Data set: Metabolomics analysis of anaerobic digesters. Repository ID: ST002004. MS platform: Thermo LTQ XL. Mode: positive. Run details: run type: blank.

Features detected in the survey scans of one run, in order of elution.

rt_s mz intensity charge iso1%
678 81.987 2.6e4 - -
678 81.044 8.4e3 - -
679 164.107 1.2e4 - -
679 123.093 7.9e3 - -
679 151.096 7.0e3 - -
680 105.042 1.1e4 - -
680 503.376 5.6e3 - -
681 182.031 5.7e3 - -
681 306.263 1.2e4 - -
681 124.086 8.7e3 - -
681 98.975 5.9e3 - -
682 218.033 6.8e3 - -
682 95.024 6.3e3 - -
682 302.305 5.9e3 - -
682 144.982 4.7e3 - -
683 468.388 6.1e3 - -
683 415.282 5.4e3 - -
683 213.934 4.6e3 - -
684 182.031 8.5e3 - -
685 325.073 9.2e3 - -
685 82.052 7.1e3 - -
686 268.103 7.7e3 - -
687 287.116 4.5e4 - -
687 114.091 1.6e4 - -
687 503.333 7.6e3 - -
688 60.044 2.1e5 - -
688 165.109 3.2e4 - -
688 114.893 9.1e3 - -
688 87.091 5.7e3 - -
689 201.026 8.1e3 - -
691 104.992 2.0e4 - -
691 146.093 8.3e3 - -
691 503.377 7.7e3 - -
691 177.142 7.2e3 - -
691 95.060 7.1e3 - -
691 64.015 3.2e5 - -
691 163.968 6.4e3 - -
692 101.071 1.9e5 - -
694 136.940 1.3e5 - -
694 104.992 2.7e4 - -
695 165.109 4.0e4 - -
695 122.964 8.4e3 - -
695 212.086 6.4e3 - -
696 287.116 5.0e4 - -
696 267.172 5.7e3 - -
697 170.128 1.7e4 - -
697 207.159 7.1e3 - -
697 256.973 4.7e3 - -
698 82.052 7.9e3 - -
698 218.033 5.9e3 - -
698 459.308 5.8e3 - -
698 67.029 5.5e3 - -
698 443.333 5.1e3 - -
698 213.934 4.7e3 - -
699 101.071 2.0e5 1 3
699 96.921 1.7e4 - -
699 155.154 8.5e3 - -
699 60.057 7.9e3 - -
699 222.005 5.3e3 - -
700 112.895 4.6e4 - -
700 81.045 6.5e3 - -
701 60.044 2.3e5 - -
701 165.109 4.0e4 - -
701 247.209 7.2e3 - -
702 64.015 3.1e5 - -
702 325.072 1.0e4 - -
703 199.180 9.1e3 - -
703 480.279 5.6e3 - -
703 512.414 4.7e3 - -
704 287.116 4.4e4 - -
704 81.987 3.5e4 - -
705 64.015 2.9e5 - -
705 95.060 9.0e3 - -
705 277.104 6.4e3 - -
705 172.152 6.3e3 - -
706 60.044 2.0e5 - -
706 101.071 1.9e5 - -
706 74.096 9.3e4 - -
707 297.991 7.5e3 - -
708 82.970 5.4e3 - -
709 218.943 1.3e4 - -
709 411.321 8.3e3 - -
709 247.167 5.4e3 - -
710 60.044 2.1e5 - -
710 165.109 4.8e4 - -
710 435.249 1.3e4 - -
710 391.224 7.7e3 - -
710 267.172 7.1e3 - -
710 177.142 6.5e3 - -
710 124.087 5.3e3 - -
711 124.095 9.0e3 - -
712 105.042 1.4e4 - -
712 122.964 6.7e3 - -
712 98.919 5.4e3 - -
713 64.015 3.4e5 1 1
713 120.966 9.2e4 - -
713 288.117 6.6e3 - -
713 202.969 5.5e3 - -
714 192.141 2.3e4 - -
714 180.978 2.1e4 - -
